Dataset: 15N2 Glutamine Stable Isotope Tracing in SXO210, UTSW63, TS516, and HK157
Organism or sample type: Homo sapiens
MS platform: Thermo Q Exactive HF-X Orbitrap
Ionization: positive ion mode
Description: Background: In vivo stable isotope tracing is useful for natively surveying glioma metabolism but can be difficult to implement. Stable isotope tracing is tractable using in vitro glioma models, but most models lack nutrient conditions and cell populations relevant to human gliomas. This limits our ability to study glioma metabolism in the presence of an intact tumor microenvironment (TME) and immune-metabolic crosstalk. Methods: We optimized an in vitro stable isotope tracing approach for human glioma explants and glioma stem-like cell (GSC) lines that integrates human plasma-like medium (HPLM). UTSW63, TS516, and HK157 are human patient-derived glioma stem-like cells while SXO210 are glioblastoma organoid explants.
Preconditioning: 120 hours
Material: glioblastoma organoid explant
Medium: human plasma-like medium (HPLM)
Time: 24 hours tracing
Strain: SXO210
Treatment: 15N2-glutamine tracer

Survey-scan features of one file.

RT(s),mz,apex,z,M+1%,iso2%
137,488.310,1.8e5,-,-,-
139,468.307,1.1e6,-,-,-
139,344.278,9.6e5,-,-,-
139,454.291,8.8e5,-,-,-
139,572.450,6.7e5,-,-,-
139,600.481,4.7e5,-,-,-
139,116.070,4.6e5,-,-,-
139,361.273,4.2e5,-,-,-
139,550.627,3.2e5,-,-,-
139,544.419,3.1e5,-,-,-
139,528.424,2.8e5,-,-,-
139,508.338,2.2e5,-,-,-
140,124.052,1.1e6,-,-,-
140,668.616,5.7e5,-,-,-
140,164.081,5.2e5,-,-,-
140,504.306,4.8e5,-,-,-
140,178.107,3.6e5,-,-,-
140,354.284,2.5e5,-,-,-
140,134.117,2.2e5,-,-,-
141,388.304,1.1e6,-,-,-
141,104.070,7.8e5,-,-,-
141,119.060,7.0e5,-,-,-
141,481.310,6.8e5,-,-,-
141,439.299,5.4e5,-,-,-
141,248.169,4.6e5,-,-,-
141,241.235,3.9e5,-,-,-
141,203.183,3.0e5,-,-,-
142,839.560,1.0e6,-,-,-
142,444.403,4.5e5,-,-,-
142,339.288,4.3e5,-,-,-
143,332.349,1.2e6,-,-,-
143,154.086,1.1e6,-,-,-
143,332.281,6.8e5,-,-,-
143,209.040,6.0e5,-,-,-
143,299.349,5.9e5,-,-,-
143,279.091,4.4e5,-,-,-
143,221.084,3.4e5,-,-,-
143,127.086,2.7e5,-,-,-
144,96.044,4.3e5,-,-,-
146,313.365,1.2e6,-,-,-
146,149.023,6.4e5,-,-,-
146,333.931,4.1e5,-,-,-
148,606.551,5.5e5,-,-,-
148,371.100,5.2e5,-,-,-
150,374.340,1.1e6,-,-,-
150,445.118,8.2e5,-,-,-
150,83.332,5.4e5,-,-,-
151,304.273,5.6e5,-,-,-
152,130.159,7.1e5,-,-,-
153,333.220,6.9e5,-,-,-
153,332.381,5.8e5,-,-,-
153,763.596,5.6e5,-,-,-
153,86.060,4.9e5,-,-,-
153,77.802,4.2e5,-,-,-
153,89.496,3.0e5,-,-,-
154,304.332,9.7e5,-,-,-
154,77.859,3.6e5,-,-,-
156,106.065,5.8e5,-,-,-
157,304.255,1.2e6,-,-,-
157,304.322,9.3e5,-,-,-
158,99.055,5.7e5,-,-,-
158,780.588,5.6e5,-,-,-
158,266.172,4.5e5,-,-,-
159,146.980,1.1e6,-,-,-
159,250.050,8.7e5,-,-,-
159,305.401,8.3e5,-,-,-
159,76.325,5.5e5,-,-,-
159,305.702,5.1e5,-,-,-
159,398.361,4.5e5,-,-,-
159,77.791,4.1e5,-,-,-
160,300.468,6.5e5,-,-,-
160,302.906,5.7e5,-,-,-
160,92.057,5.1e5,-,-,-
160,332.291,5.1e5,-,-,-
160,112.075,4.7e5,-,-,-
160,717.588,4.3e5,-,-,-
160,134.096,4.3e5,-,-,-
161,304.258,1.1e6,-,-,-
161,100.075,4.0e5,-,-,-
162,131.089,1.0e6,-,-,-
162,776.556,7.4e5,-,-,-
162,303.287,5.7e5,-,-,-
162,728.555,4.0e5,-,-,-
164,651.531,4.0e5,-,-,-
164,221.084,3.8e5,-,-,-
165,305.202,7.2e5,-,-,-
165,245.194,4.8e5,-,-,-
165,77.848,3.7e5,-,-,-
166,214.090,1.0e6,-,-,-
166,304.339,8.3e5,-,-,-
166,76.324,5.3e5,-,-,-
166,305.324,3.2e5,-,-,-
167,207.123,6.5e5,-,-,-
167,207.017,4.8e5,-,-,-
167,313.365,3.3e5,-,-,-
167,227.183,2.9e5,-,-,-
167,104.107,2.0e5,-,-,-
168,304.336,6.5e5,-,-,-
168,454.387,5.0e5,-,-,-
168,74.097,3.4e5,-,-,-
168,199.180,2.9e5,-,-,-
168,309.126,2.9e5,-,-,-
168,311.294,2.7e5,-,-,-
168,347.313,2.7e5,-,-,-
169,304.324,7.4e5,-,-,-
169,754.571,5.4e5,-,-,-
169,790.619,4.8e5,-,-,-
169,494.322,3.8e5,-,-,-
169,90.055,3.6e5,-,-,-
169,106.065,3.0e5,-,-,-
169,113.071,2.8e5,-,-,-
170,785.586,5.1e5,-,-,-
170,415.210,4.1e5,-,-,-
170,446.119,2.4e5,-,-,-
171,778.571,5.5e5,-,-,-
171,769.555,5.5e5,-,-,-
171,746.604,4.7e5,-,-,-
171,484.382,4.4e5,-,-,-
171,332.347,4.0e5,-,-,-
171,744.552,3.5e5,-,-,-
171,718.536,2.7e5,-,-,-
173,458.346,2.9e5,-,-,-
174,628.536,4.3e5,-,-,-
174,149.023,3.2e5,-,-,-
174,253.190,2.6e5,-,-,-
174,728.557,2.6e5,-,-,-
174,730.571,2.2e5,-,-,-
175,302.907,3.7e5,-,-,-
175,725.528,3.1e5,-,-,-
175,763.600,2.7e5,-,-,-
175,187.126,2.4e5,-,-,-
175,148.063,1.9e5,-,-,-
176,304.269,9.5e5,-,-,-
176,809.586,4.6e5,-,-,-
176,795.606,4.3e5,-,-,-
176,354.284,3.8e5,-,-,-
176,151.115,3.6e5,-,-,-
176,343.294,3.5e5,-,-,-
176,655.564,3.4e5,-,-,-
176,101.071,2.8e5,-,-,-
176,353.351,2.4e5,-,-,-
176,842.585,1.9e5,-,-,-
176,77.859,1.9e5,-,-,-
177,745.554,1.9e5,-,-,-
178,276.268,3.9e5,-,-,-
178,115.050,3.1e5,-,-,-
178,718.592,1.9e5,-,-,-
179,230.174,6.3e5,-,-,-
179,376.356,5.7e5,-,-,-
179,816.570,4.3e5,-,-,-
179,346.330,3.8e5,-,-,-
179,780.587,3.8e5,-,-,-
179,766.535,3.3e5,-,-,-
179,770.565,3.1e5,-,-,-
179,328.357,3.0e5,-,-,-
179,736.573,3.0e5,-,-,-
179,779.574,2.2e5,-,-,-
179,304.239,1.6e5,-,-,-
181,158.153,1.9e5,-,-,-
182,304.344,6.5e5,-,-,-
182,318.278,5.1e5,-,-,-
182,370.294,3.7e5,-,-,-
182,792.588,1.9e5,-,-,-
182,136.021,1.9e5,-,-,-
182,194.997,1.4e5,-,-,-
183,212.164,8.6e5,-,-,-
183,304.323,4.6e5,-,-,-
183,528.409,4.1e5,-,-,-
183,122.096,4.0e5,-,-,-
183,603.532,3.3e5,-,-,-
183,257.302,3.3e5,-,-,-
183,239.148,2.8e5,-,-,-
183,792.563,2.4e5,-,-,-
183,382.315,2.1e5,-,-,-
183,257.149,2.1e5,-,-,-
183,814.628,2.0e5,-,-,-
183,313.143,1.9e5,-,-,-
183,328.160,1.8e5,-,-,-
183,415.324,1.6e5,-,-,-
184,332.314,2.0e5,-,-,-
184,630.551,1.8e5,-,-,-
184,707.539,1.8e5,-,-,-
184,184.169,1.6e5,-,-,-
184,84.507,1.4e5,-,-,-
185,304.262,3.4e5,-,-,-
185,89.079,1.8e5,-,-,-
185,81.988,1.4e5,-,-,-
185,725.556,1.3e5,-,-,-
185,72.044,9.9e4,-,-,-
186,102.091,7.0e5,-,-,-
186,188.091,4.1e5,-,-,-
186,748.524,2.4e5,-,-,-
186,223.063,1.1e5,-,-,-
187,106.086,9.1e5,-,-,-
187,80.049,3.1e5,-,-,-
187,577.517,2.9e5,-,-,-
187,194.153,2.8e5,-,-,-
187,76.039,2.1e5,-,-,-
187,438.377,1.6e5,-,-,-
187,421.283,1.2e5,-,-,-
187,213.167,1.1e5,-,-,-
189,256.299,1.2e6,-,-,-
189,300.325,1.0e6,-,-,-
189,167.092,3.5e5,-,-,-
189,572.435,2.7e5,-,-,-
189,84.081,1.2e5,-,-,-
189,426.341,1.2e5,-,-,-
190,629.548,4.8e5,-,-,-
190,305.403,1.9e5,-,-,-
190,214.098,1.6e5,-,-,-
190,730.536,1.6e5,-,-,-
190,763.591,1.5e5,-,-,-
190,806.567,1.5e5,-,-,-
190,590.424,1.5e5,-,-,-
190,212.037,1.4e5,-,-,-
190,971.672,1.3e5,-,-,-
190,170.117,1.1e5,-,-,-
191,606.551,3.6e5,-,-,-
191,520.337,1.3e5,-,-,-
192,146.980,8.7e5,-,-,-
192,105.042,7.9e5,-,-,-
192,305.315,5.0e5,-,-,-
192,310.200,3.1e5,-,-,-
192,546.398,2.2e5,-,-,-
192,352.305,1.4e5,-,-,-
192,178.122,1.3e5,-,-,-
192,388.252,1.0e5,-,-,-
192,72.493,8.5e4,-,-,-
193,259.128,6.2e5,-,-,-
193,165.113,4.8e5,-,-,-
193,377.228,2.5e5,-,-,-
193,112.895,2.5e5,-,-,-
193,284.221,2.4e5,-,-,-
193,424.340,2.2e5,-,-,-
193,78.956,1.2e5,-,-,-
193,456.403,1.1e5,-,-,-
194,168.065,6.1e5,-,-,-
194,228.123,1.9e5,-,-,-
194,385.152,1.3e5,-,-,-
194,770.604,1.2e5,-,-,-
194,335.278,1.2e5,-,-,-
195,116.070,4.5e5,-,-,-
195,150.054,3.1e5,-,-,-
195,365.206,1.9e5,-,-,-
195,704.514,1.1e5,-,-,-
195,718.571,1.0e5,-,-,-
197,87.055,2.0e5,-,-,-
197,313.175,1.6e5,-,-,-
197,194.997,1.1e5,-,-,-
198,399.249,1.9e5,-,-,-
198,814.629,1.2e5,-,-,-
199,304.397,6.6e5,-,-,-
199,193.001,3.7e5,-,-,-
199,336.192,2.3e5,-,-,-
199,383.217,1.7e5,-,-,-
199,160.042,1.5e5,-,-,-
199,336.147,1.4e5,-,-,-
199,194.117,1.3e5,-,-,-
200,304.289,1.0e6,-,-,-
200,74.060,2.9e5,-,-,-
200,396.331,2.5e5,-,-,-
200,423.182,2.4e5,-,-,-
200,558.419,1.9e5,-,-,-
200,209.012,1.9e5,-,-,-
201,109.101,2.0e5,-,-,-
201,114.073,1.1e5,-,-,-
202,304.202,5.2e5,-,-,-
202,195.122,3.2e5,-,-,-
202,235.118,2.3e5,-,-,-
202,172.116,2.2e5,-,-,-
202,401.344,1.7e5,-,-,-
202,244.263,1.6e5,-,-,-
202,426.341,1.6e5,-,-,-
202,602.444,1.4e5,-,-,-
202,468.387,1.3e5,-,-,-
202,394.351,1.1e5,-,-,-
203,207.123,7.6e5,-,-,-
203,309.126,2.2e5,-,-,-
203,514.393,2.0e5,-,-,-
203,343.198,1.9e5,-,-,-
203,194.084,1.8e5,-,-,-
203,344.315,1.8e5,-,-,-
203,355.069,1.8e5,-,-,-
203,189.113,1.7e5,-,-,-
203,117.102,1.6e5,-,-,-
203,272.257,1.6e5,-,-,-
203,754.573,1.5e5,-,-,-
203,787.666,1.4e5,-,-,-
203,745.620,1.3e5,-,-,-
203,806.567,1.1e5,-,-,-
203,77.847,1.0e5,-,-,-
203,121.064,9.4e4,-,-,-
203,762.524,8.5e4,-,-,-
203,817.575,8.4e4,-,-,-
205,304.322,2.0e5,-,-,-
205,718.592,1.5e5,-,-,-
205,452.372,1.3e5,-,-,-
205,112.075,1.2e5,-,-,-
206,242.174,1.8e5,-,-,-
206,520.338,1.5e5,-,-,-
206,152.047,1.5e5,-,-,-
206,734.613,1.2e5,-,-,-
206,94.065,9.0e4,-,-,-
207,525.372,2.9e5,-,-,-
207,388.226,2.7e5,-,-,-
207,544.337,1.8e5,-,-,-
207,297.159,1.4e5,-,-,-
207,151.096,1.1e5,-,-,-
207,111.080,1.1e5,-,-,-
207,167.100,1.1e5,-,-,-
208,212.101,3.2e5,-,-,-
208,304.330,2.9e5,-,-,-
208,445.184,2.7e5,-,-,-
208,498.344,2.4e5,-,-,-
208,95.085,2.3e5,-,-,-
208,343.294,2.1e5,-,-,-
208,198.185,1.9e5,-,-,-
208,528.999,1.9e5,-,-,-
208,155.081,1.8e5,-,-,-
208,465.315,1.6e5,-,-,-
208,518.320,1.5e5,-,-,-
208,72.081,1.4e5,-,-,-
208,119.126,1.1e5,-,-,-
208,271.166,1.0e5,-,-,-
209,208.169,2.6e5,-,-,-
209,81.045,2.1e5,-,-,-
209,98.071,1.9e5,-,-,-
209,81.070,1.9e5,-,-,-
210,244.190,1.2e6,1,19,-
210,466.327,1.1e6,1,23,-
210,122.096,3.9e5,-,-,-
210,494.321,3.6e5,1,24,-
210,370.294,3.5e5,-,-,-
210,372.310,3.0e5,-,-,-
210,111.055,2.7e5,-,-,-
210,470.382,2.4e5,-,-,-
210,231.123,2.0e5,-,-,-
210,785.487,1.9e5,-,-,-
210,304.273,1.6e5,-,-,-
210,266.172,1.4e5,-,-,-
210,542.350,1.4e5,-,-,-
210,301.216,1.1e5,-,-,-
210,775.543,1.1e5,-,-,-
211,442.351,1.0e6,1,28,-
211,444.366,8.0e5,-,-,-
211,464.311,6.8e5,-,-,-
211,262.200,5.7e5,-,-,-
211,274.164,4.0e5,-,-,-
211,394.175,3.0e5,-,-,-
211,212.101,2.7e5,-,-,-
211,502.291,2.5e5,-,-,-
211,415.323,2.4e5,-,-,-
211,172.133,2.4e5,-,-,-
211,578.337,2.2e5,-,-,-
211,240.231,1.8e5,-,-,-
211,265.080,1.6e5,-,-,-
211,303.046,1.5e5,-,-,-
211,468.367,1.4e5,-,-,-
211,125.082,1.1e5,-,-,-
212,212.164,9.9e5,-,-,-
212,271.177,8.2e5,2,36,-
212,230.174,5.0e5,-,-,-
212,438.296,5.0e5,-,-,-
212,319.225,3.0e5,-,-,-
212,231.169,3.0e5,-,-,-
212,98.984,2.5e5,-,-,-
212,652.417,2.2e5,-,-,-
212,110.071,1.6e5,-,-,-
212,622.362,1.6e5,-,-,-
212,468.307,1.1e5,-,-,-
214,416.335,1.1e6,1,21,-
214,480.307,7.1e5,1,27,-
214,534.310,4.1e5,-,-,-
214,341.242,2.8e5,-,-,-
214,212.089,2.3e5,-,-,-
214,84.044,2.3e5,-,-,-
214,666.432,2.2e5,1,46,-
214,327.106,2.1e5,-,-,-
214,213.240,1.8e5,-,-,-
214,528.665,1.6e5,-,-,-
214,133.064,1.5e5,-,-,-
214,229.198,1.5e5,-,-,-
214,131.081,1.3e5,-,-,-
215,490.284,9.6e5,1,32,-
215,386.288,5.2e5,-,-,-
215,454.290,5.1e5,1,26,-
215,228.159,4.9e5,-,-,-
215,361.364,4.8e5,-,-,-
215,541.346,4.7e5,-,-,-
215,246.206,4.6e5,-,-,-
215,332.342,4.3e5,-,-,-
215,361.272,3.9e5,-,-,-
215,235.120,3.8e5,-,-,-
215,638.401,3.2e5,-,-,-
215,152.143,3.1e5,-,-,-
215,477.174,3.0e5,-,-,-
215,136.061,2.9e5,-,-,-
215,363.288,2.9e5,-,-,-
215,341.396,2.9e5,-,-,-
215,685.388,2.2e5,-,-,-
